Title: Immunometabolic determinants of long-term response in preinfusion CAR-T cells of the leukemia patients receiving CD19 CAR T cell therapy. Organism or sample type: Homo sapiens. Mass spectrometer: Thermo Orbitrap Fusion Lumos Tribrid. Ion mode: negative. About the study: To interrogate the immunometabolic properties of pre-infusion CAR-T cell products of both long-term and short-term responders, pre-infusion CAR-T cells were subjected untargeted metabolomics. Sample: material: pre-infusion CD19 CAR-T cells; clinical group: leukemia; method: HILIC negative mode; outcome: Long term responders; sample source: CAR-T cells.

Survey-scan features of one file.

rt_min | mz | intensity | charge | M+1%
9.57 | 88.0040 | 2.1e5 | - | -
9.57 | 318.5119 | 1.6e5 | - | -
9.57 | 638.0319 | 3.0e4 | - | -
9.57 | 319.0135 | 2.9e4 | - | -
9.58 | 78.9615 | 5.7e4 | - | -
9.58 | 96.9760 | 4.9e4 | - | -
9.59 | 292.8915 | 6.2e4 | - | -
9.59 | 256.9611 | 5.6e4 | - | -
9.59 | 330.8694 | 5.0e4 | - | -
9.59 | 248.8659 | 3.6e4 | - | -
9.59 | 191.0119 | 3.6e4 | - | -
9.59 | 195.0366 | 3.5e4 | - | -
9.60 | 124.1220 | 2.0e5 | - | -
9.61 | 101.0245 | 1.3e5 | - | -
9.61 | 233.9242 | 4.0e4 | - | -
9.62 | 85.0044 | 2.6e5 | - | -
9.62 | 115.0401 | 1.9e5 | - | -
9.62 | 116.0255 | 1.7e5 | 1 | 7
9.62 | 73.0295 | 1.6e5 | - | -
9.62 | 425.0810 | 8.8e4 | - | -
9.62 | 371.0830 | 8.2e4 | - | -
9.62 | 298.9315 | 7.5e4 | - | -
9.62 | 260.9756 | 6.5e4 | - | -
9.62 | 212.9104 | 6.2e4 | - | -
9.62 | 238.9105 | 5.5e4 | - | -
9.62 | 334.8731 | 4.9e4 | - | -
9.62 | 346.8428 | 4.8e4 | - | -
9.62 | 442.0172 | 4.7e4 | - | -
9.62 | 274.9052 | 3.5e4 | - | -
9.62 | 314.9276 | 3.1e4 | - | -
9.62 | 482.1021 | 3.1e4 | - | -
9.62 | 358.8696 | 3.1e4 | - | -
9.62 | 292.9458 | 3.0e4 | - | -
9.63 | 98.9739 | 4.1e4 | - | -
9.63 | 256.8957 | 3.2e4 | - | -
9.64 | 579.0274 | 1.4e5 | - | -
9.64 | 96.9729 | 7.4e4 | - | -
9.64 | 202.0375 | 4.7e4 | - | -
9.64 | 96.9760 | 4.5e4 | - | -
9.64 | 310.9022 | 3.8e4 | - | -
9.64 | 202.1161 | 2.9e4 | - | -
9.65 | 133.0143 | 2.7e5 | - | -
9.65 | 73.0295 | 2.2e5 | - | -
9.65 | 368.8247 | 4.2e4 | - | -
9.65 | 234.9215 | 2.8e4 | - | -
9.66 | 308.8871 | 5.6e4 | - | -
9.66 | 392.0725 | 5.1e4 | - | -
9.66 | 201.6833 | 4.9e4 | - | -
9.66 | 118.0228 | 4.6e4 | - | -
9.66 | 611.1454 | 4.8e4 | 1 | 31
9.66 | 305.0690 | 4.2e4 | - | -
9.68 | 131.0350 | 8.1e4 | - | -
9.69 | 115.0401 | 1.8e5 | - | -
9.69 | 263.9398 | 3.6e4 | - | -
9.70 | 95.0251 | 1.3e5 | - | -
9.72 | 114.0197 | 1.2e5 | - | -
9.73 | 202.0885 | 1.7e5 | - | -
9.73 | 96.9725 | 5.1e4 | - | -
9.74 | 202.0897 | 3.2e5 | - | -
9.74 | 124.0405 | 1.2e5 | - | -
9.74 | 314.8931 | 5.9e4 | - | -
9.75 | 208.9344 | 8.7e4 | - | -
9.75 | 202.4731 | 6.9e4 | - | -
9.75 | 358.9278 | 3.6e4 | - | -
9.75 | 89.8136 | 3.0e4 | - | -
9.75 | 396.8958 | 2.9e4 | - | -
9.75 | 154.9474 | 9.9e4 | - | -
9.75 | 196.9947 | 9.2e4 | - | -
9.75 | 402.9749 | 5.0e4 | - | -
9.76 | 178.9602 | 3.0e5 | - | -
9.76 | 260.9631 | 2.5e5 | - | -
9.76 | 258.9263 | 1.0e5 | 1 | 18
9.76 | 109.0408 | 8.5e4 | - | -
9.76 | 220.9707 | 6.8e4 | - | -
9.76 | 278.9858 | 4.4e4 | - | -
9.76 | 410.9541 | 4.0e4 | - | -
9.76 | 210.9312 | 3.9e4 | - | -
9.76 | 174.9545 | 3.7e4 | - | -
9.77 | 85.0043 | 2.5e5 | - | -
9.77 | 95.0251 | 1.4e5 | - | -
9.77 | 201.6858 | 6.0e4 | - | -
9.77 | 280.9083 | 4.9e4 | - | -
9.77 | 159.0150 | 3.8e4 | - | -
9.79 | 91.0302 | 1.5e5 | - | -
9.79 | 202.0549 | 7.2e4 | - | -
9.79 | 359.0148 | 5.2e4 | - | -
9.79 | 261.9645 | 3.9e4 | - | -
9.79 | 262.9606 | 3.9e4 | - | -
9.80 | 119.0170 | 1.6e5 | - | -
9.80 | 73.0295 | 1.5e5 | - | -
9.80 | 379.0039 | 1.5e5 | 1 | 34
9.80 | 87.0088 | 1.5e5 | - | -
9.80 | 98.0248 | 1.2e5 | - | -
9.80 | 343.0372 | 1.1e5 | 1 | 33
9.80 | 199.0106 | 5.9e4 | - | -
9.80 | 255.9487 | 5.0e4 | - | -
9.80 | 322.9695 | 4.0e4 | - | -
9.80 | 256.9457 | 3.9e4 | - | -
9.80 | 292.9040 | 3.4e4 | - | -
9.80 | 179.9611 | 3.4e4 | - | -
9.80 | 256.9373 | 3.2e4 | - | -
9.81 | 254.9484 | 2.0e5 | - | -
9.81 | 202.0587 | 1.9e5 | - | -
9.81 | 276.9370 | 1.6e5 | - | -
9.81 | 116.0255 | 1.6e5 | 1 | 8
9.81 | 236.9923 | 9.1e4 | - | -
9.81 | 342.9663 | 4.9e4 | - | -
9.81 | 350.9328 | 3.8e4 | - | -
9.81 | 180.9578 | 3.6e4 | - | -
9.81 | 380.9094 | 3.0e4 | - | -
9.82 | 129.0558 | 1.5e5 | - | -
9.82 | 320.9718 | 1.2e5 | - | -
9.82 | 173.9576 | 4.9e4 | - | -
9.82 | 374.9871 | 2.9e4 | - | -
9.83 | 124.1220 | 2.1e5 | - | -
9.83 | 114.0197 | 1.3e5 | - | -
9.83 | 202.1024 | 7.6e4 | - | -
9.83 | 202.0506 | 6.9e4 | - | -
9.83 | 202.4731 | 6.7e4 | - | -
9.83 | 89.8136 | 3.9e4 | - | -
9.83 | 345.0349 | 3.2e4 | - | -
9.83 | 78.9611 | 3.1e4 | - | -
9.83 | 202.0744 | 2.9e4 | - | -
9.84 | 101.0244 | 1.5e5 | - | -
9.84 | 184.0103 | 6.1e4 | - | -
9.84 | 204.0259 | 3.5e4 | - | -
9.84 | 130.9574 | 2.9e4 | - | -
9.84 | 283.0285 | 2.2e5 | 1 | 27
9.84 | 73.0295 | 1.9e5 | - | -
9.84 | 72.9931 | 1.1e5 | - | -
9.84 | 298.9190 | 7.2e4 | - | -
9.84 | 240.9788 | 5.2e4 | - | -
9.84 | 314.9154 | 3.2e4 | - | -
9.85 | 202.0612 | 2.1e5 | - | -
9.85 | 231.9784 | 9.1e4 | - | -
9.85 | 187.0100 | 7.7e4 | - | -
9.85 | 201.6829 | 6.9e4 | - | -
9.85 | 336.9503 | 4.0e4 | - | -
9.85 | 321.9732 | 3.8e4 | - | -
9.85 | 365.0315 | 3.2e4 | - | -
9.86 | 352.9219 | 3.3e4 | - | -
9.89 | 85.0043 | 2.2e5 | - | -
9.89 | 109.0408 | 9.7e4 | - | -
9.89 | 96.9723 | 4.2e4 | - | -
9.89 | 201.3523 | 4.2e4 | - | -
9.89 | 202.8092 | 3.8e4 | - | -
9.91 | 119.0170 | 1.7e5 | - | -
9.91 | 95.0251 | 1.6e5 | - | -
9.91 | 202.4754 | 5.5e4 | - | -
9.91 | 215.0045 | 3.0e4 | - | -
9.92 | 73.0295 | 2.1e5 | - | -
9.92 | 94.9806 | 1.3e5 | - | -
9.92 | 156.9984 | 4.2e4 | - | -
9.92 | 140.0118 | 1.5e5 | - | -
9.93 | 115.0401 | 1.8e5 | - | -
9.93 | 94.0299 | 7.3e4 | - | -
9.95 | 116.0254 | 1.7e5 | - | -
9.95 | 87.0088 | 1.5e5 | - | -
9.96 | 85.0043 | 2.6e5 | - | -
9.97 | 124.1219 | 1.9e5 | - | -
9.97 | 103.0037 | 8.1e4 | - | -
9.97 | 201.6840 | 6.8e4 | - | -
9.98 | 114.0197 | 1.2e5 | - | -
10.00 | 98.0247 | 1.3e5 | - | -
10.02 | 116.0254 | 1.6e5 | - | -
10.03 | 128.0354 | 1.9e5 | - | -
10.04 | 88.0040 | 2.2e5 | - | -
10.04 | 202.4746 | 1.0e5 | - | -
10.04 | 201.6825 | 6.9e4 | - | -
10.04 | 202.1053 | 5.5e4 | - | -
10.04 | 202.1128 | 3.3e4 | - | -
10.05 | 124.1219 | 1.9e5 | 1 | 9
10.05 | 95.0251 | 1.6e5 | - | -
10.08 | 175.0247 | 1.2e5 | - | -
10.09 | 128.0353 | 1.8e5 | - | -
10.09 | 91.0301 | 1.3e5 | - | -
10.10 | 106.0411 | 1.8e5 | - | -
10.11 | 88.0040 | 2.3e5 | - | -
10.11 | 98.0247 | 1.6e5 | - | -
10.11 | 109.0408 | 1.5e5 | - | -
10.11 | 202.0517 | 4.4e4 | - | -
10.11 | 85.0043 | 2.3e5 | - | -
10.11 | 91.0302 | 1.6e5 | - | -
10.11 | 202.0442 | 4.0e4 | - | -
10.12 | 73.0295 | 2.0e5 | - | -
10.12 | 121.0295 | 1.8e5 | - | -
10.12 | 119.0170 | 1.4e5 | - | -
10.15 | 115.0401 | 1.9e5 | - | -
10.17 | 101.0244 | 1.5e5 | - | -
10.20 | 88.0040 | 2.1e5 | - | -
10.20 | 124.1219 | 1.8e5 | - | -
10.20 | 115.0401 | 1.7e5 | - | -
10.20 | 128.0353 | 1.6e5 | - | -
10.23 | 202.1025 | 3.6e4 | - | -
10.24 | 124.1219 | 1.9e5 | - | -
10.25 | 133.0143 | 2.2e5 | - | -
10.25 | 118.0227 | 5.3e4 | - | -
10.25 | 336.8874 | 4.7e4 | - | -
10.25 | 96.9726 | 3.7e4 | - | -
10.26 | 85.0043 | 2.4e5 | - | -
10.26 | 91.0302 | 1.7e5 | - | -
10.27 | 175.0248 | 1.0e5 | 1 | 10
10.27 | 286.8983 | 3.0e4 | - | -
10.29 | 88.0040 | 2.2e5 | - | -
10.29 | 202.0485 | 4.0e4 | - | -
10.29 | 202.1056 | 3.3e4 | - | -
10.29 | 136.0516 | 3.2e4 | - | -
10.31 | 124.1219 | 1.8e5 | - | -
10.32 | 202.0461 | 4.0e4 | - | -
10.37 | 202.0566 | 7.0e4 | - | -
10.37 | 202.8094 | 2.9e4 | - | -
10.38 | 128.0354 | 1.6e5 | - | -
10.41 | 73.0295 | 1.8e5 | - | -
10.42 | 85.0044 | 2.5e5 | - | -
10.43 | 91.0302 | 1.9e5 | - | -
10.43 | 121.0295 | 1.7e5 | - | -
10.43 | 118.0411 | 3.6e4 | - | -
10.44 | 106.0411 | 3.1e5 | - | -
10.44 | 83.0251 | 2.2e5 | - | -
10.44 | 109.0408 | 2.0e5 | - | -
10.44 | 202.0488 | 3.6e4 | - | -
10.49 | 101.0244 | 1.5e5 | - | -
10.50 | 111.0200 | 3.2e5 | - | -
10.51 | 99.0200 | 5.8e4 | - | -
10.52 | 202.0900 | 2.1e5 | - | -
10.52 | 124.1219 | 1.8e5 | - | -
10.52 | 202.0576 | 9.7e4 | - | -
10.52 | 202.1025 | 5.6e4 | - | -
10.52 | 148.0517 | 3.4e4 | - | -
10.52 | 169.0618 | 3.4e4 | - | -
10.53 | 113.0357 | 4.5e4 | - | -
10.53 | 124.0516 | 3.9e4 | - | -
10.55 | 115.0401 | 1.8e5 | - | -
10.55 | 128.0354 | 1.8e5 | - | -
10.55 | 291.9887 | 8.1e4 | - | -
10.55 | 125.0357 | 5.9e4 | - | -
10.56 | 111.0200 | 3.2e5 | - | -
10.56 | 91.0302 | 1.8e5 | - | -
10.56 | 82.0298 | 4.4e4 | - | -
10.56 | 134.0361 | 4.2e4 | - | -
10.56 | 110.0360 | 3.7e4 | - | -
10.57 | 107.0251 | 3.9e4 | - | -
10.58 | 98.0247 | 2.5e5 | 1 | 5
10.59 | 83.0251 | 2.4e5 | - | -
10.59 | 91.0302 | 1.7e5 | - | -
10.59 | 122.0360 | 4.8e4 | - | -
10.59 | 136.0516 | 3.6e4 | - | -
10.60 | 152.0466 | 2.9e4 | - | -
10.61 | 202.0994 | 6.8e4 | - | -
10.61 | 202.0567 | 6.5e4 | - | -
10.61 | 245.9437 | 4.6e4 | - | -
10.62 | 85.0043 | 2.7e5 | - | -
10.63 | 103.0037 | 6.0e4 | - | -
10.63 | 86.0248 | 5.1e4 | - | -
10.63 | 127.0513 | 3.9e4 | - | -
10.63 | 115.0401 | 1.8e5 | - | -
10.65 | 91.0301 | 1.7e5 | - | -
10.66 | 85.0043 | 2.8e5 | - | -
10.66 | 106.0411 | 2.5e5 | - | -
10.66 | 122.0248 | 1.1e5 | - | -
10.68 | 136.0516 | 3.2e4 | - | -
10.70 | 128.0354 | 1.7e5 | - | -
10.71 | 112.9993 | 2.8e5 | - | -
10.71 | 85.0043 | 2.6e5 | - | -
10.71 | 106.0411 | 2.3e5 | - | -
10.71 | 91.0302 | 1.7e5 | - | -
10.71 | 202.1026 | 4.2e4 | - | -
10.73 | 202.0580 | 8.4e4 | - | -
10.73 | 201.6844 | 4.7e4 | - | -
10.74 | 96.9760 | 3.0e4 | - | -
10.75 | 202.0529 | 5.9e4 | - | -
10.75 | 247.9562 | 5.5e4 | - | -
10.75 | 248.8658 | 3.2e4 | - | -
10.76 | 202.0900 | 1.6e5 | - | -
10.76 | 240.9695 | 5.1e4 | - | -
10.77 | 88.0040 | 2.2e5 | - | -
10.77 | 115.0401 | 1.9e5 | - | -
10.77 | 87.0088 | 1.7e5 | - | -
10.77 | 308.8870 | 4.9e4 | - | -
10.78 | 124.1219 | 1.9e5 | 1 | 8
10.78 | 128.0353 | 1.7e5 | - | -
10.80 | 215.9599 | 6.3e4 | - | -
10.81 | 233.9784 | 1.0e5 | - | -
10.82 | 202.0300 | 5.8e4 | - | -
10.82 | 96.9758 | 3.3e4 | - | -
10.83 | 121.0295 | 1.9e5 | - | -
10.83 | 208.9208 | 7.5e4 | - | -
10.84 | 234.9757 | 3.0e5 | - | -
10.84 | 292.9134 | 1.2e5 | - | -
10.84 | 236.9712 | 1.1e5 | - | -
10.85 | 314.9786 | 9.5e4 | - | -
10.87 | 330.8692 | 4.2e4 | - | -
10.87 | 238.9018 | 3.0e4 | - | -
10.88 | 124.1219 | 1.9e5 | - | -
10.88 | 96.9760 | 3.2e4 | - | -
10.90 | 85.0043 | 2.1e5 | - | -
10.91 | 88.0040 | 2.5e5 | - | -
10.92 | 218.9597 | 3.7e4 | - | -
10.93 | 91.0302 | 1.4e5 | - | -
10.95 | 115.0401 | 2.0e5 | - | -
10.98 | 100.0040 | 1.4e5 | - | -
10.99 | 202.0581 | 8.8e4 | - | -
11.01 | 115.0401 | 2.2e5 | - | -
11.01 | 242.9664 | 3.0e4 | - | -
11.05 | 91.0302 | 1.6e5 | - | -
11.06 | 87.0088 | 1.9e5 | - | -
11.07 | 202.0563 | 6.0e4 | - | -
11.07 | 96.9761 | 3.6e4 | - | -
11.08 | 202.0899 | 1.2e5 | - | -
11.09 | 88.0040 | 2.5e5 | - | -
11.09 | 151.0514 | 4.9e4 | - | -
11.10 | 159.0776 | 3.0e4 | - | -
11.11 | 88.0040 | 2.6e5 | - | -
11.11 | 124.1219 | 2.0e5 | - | -
11.12 | 102.0197 | 1.0e5 | - | -
11.15 | 96.9760 | 3.4e4 | - | -
11.16 | 202.4753 | 3.9e4 | - | -
11.19 | 87.0088 | 2.2e5 | - | -
11.19 | 202.0899 | 1.2e5 | - | -
11.19 | 88.0040 | 2.6e5 | - | -
11.19 | 100.0040 | 1.5e5 | - | -
11.20 | 116.0353 | 1.5e5 | - | -
11.21 | 124.1219 | 1.7e5 | - | -
11.22 | 85.0043 | 2.2e5 | - | -
11.22 | 128.0354 | 1.8e5 | - | -
11.23 | 230.9800 | 1.0e5 | - | -
11.23 | 202.0580 | 7.3e4 | - | -
11.23 | 126.0309 | 2.9e4 | - | -
11.26 | 115.0401 | 2.4e5 | - | -
11.26 | 91.0302 | 1.9e5 | 1 | 6
11.26 | 106.0411 | 1.9e5 | - | -
11.26 | 92.0254 | 1.1e5 | - | -
11.26 | 390.9647 | 6.5e4 | - | -
11.26 | 208.9305 | 3.8e4 | - | -
11.26 | 236.9483 | 3.3e4 | - | -
11.27 | 102.0197 | 1.1e5 | - | -
11.27 | 123.0564 | 4.6e4 | - | -
11.27 | 120.0568 | 4.2e4 | - | -
11.27 | 220.9958 | 3.4e4 | - | -
11.28 | 139.0513 | 4.0e4 | - | -
11.28 | 249.9781 | 3.9e4 | - | -
11.28 | 201.6855 | 3.7e4 | - | -
11.29 | 83.0251 | 1.6e5 | - | -
11.29 | 122.0248 | 1.5e5 | - | -
11.30 | 95.0251 | 2.3e5 | - | -
11.30 | 124.0404 | 2.0e5 | - | -
11.33 | 124.1219 | 1.9e5 | - | -
11.33 | 122.0248 | 1.5e5 | - | -
11.35 | 202.0899 | 1.4e5 | - | -
11.36 | 110.0248 | 9.8e4 | - | -
11.37 | 165.0669 | 3.0e4 | - | -
11.42 | 124.0404 | 1.9e5 | - | -
11.42 | 276.9406 | 8.2e4 | - | -
11.43 | 88.0040 | 2.7e5 | - | -
11.43 | 87.0088 | 2.3e5 | - | -
11.43 | 299.0062 | 9.9e4 | - | -
11.43 | 202.9870 | 3.8e4 | - | -
11.44 | 121.0445 | 1.6e5 | - | -
11.44 | 218.0063 | 9.1e4 | - | -
11.45 | 115.0401 | 2.6e5 | - | -
11.45 | 94.0298 | 1.2e5 | - | -
11.46 | 91.0302 | 1.5e5 | - | -
11.47 | 374.9163 | 3.9e4 | - | -
11.48 | 124.1220 | 1.9e5 | - | -
11.48 | 202.0278 | 4.2e4 | - | -
11.48 | 368.8994 | 3.6e4 | - | -
11.48 | 199.0362 | 2.9e4 | - | -
11.48 | 123.0219 | 5.7e4 | - | -
11.48 | 374.9921 | 3.7e4 | - | -
11.51 | 87.0200 | 4.1e4 | - | -
11.52 | 202.0536 | 3.8e4 | - | -
11.54 | 88.0040 | 2.6e5 | - | -
11.54 | 114.0197 | 1.7e5 | - | -
11.54 | 91.0302 | 1.6e5 | - | -
11.54 | 223.0199 | 3.3e4 | - | -
11.55 | 112.9993 | 3.3e5 | - | -
11.55 | 87.0088 | 2.2e5 | - | -
11.55 | 124.0405 | 2.0e5 | - | -
11.55 | 127.0150 | 9.6e4 | - | -
11.56 | 122.0248 | 1.7e5 | - | -
11.56 | 172.8305 | 7.1e4 | - | -
11.57 | 170.8333 | 1.4e5 | - | -
11.57 | 116.0353 | 1.4e5 | - | -
11.57 | 325.1843 | 5.2e4 | - | -
11.59 | 96.9762 | 4.1e4 | - | -
11.59 | 201.6861 | 3.4e4 | - | -
11.59 | 202.0299 | 3.0e4 | - | -
11.60 | 102.0197 | 1.0e5 | - | -
11.61 | 160.8421 | 2.3e5 | - | -
11.62 | 202.0899 | 1.7e5 | - | -
11.63 | 91.0302 | 1.7e5 | - | -
11.63 | 202.0544 | 5.3e4 | - | -
11.64 | 87.0088 | 2.4e5 | - | -
11.64 | 118.0299 | 8.1e4 | - | -
11.64 | 90.0278 | 3.7e4 | - | -
11.65 | 88.0041 | 2.7e5 | - | -
11.65 | 186.8656 | 3.3e4 | - | -
11.66 | 168.8363 | 8.4e4 | - | -
11.66 | 174.8286 | 3.2e4 | - | -
11.66 | 273.9786 | 3.2e4 | - | -
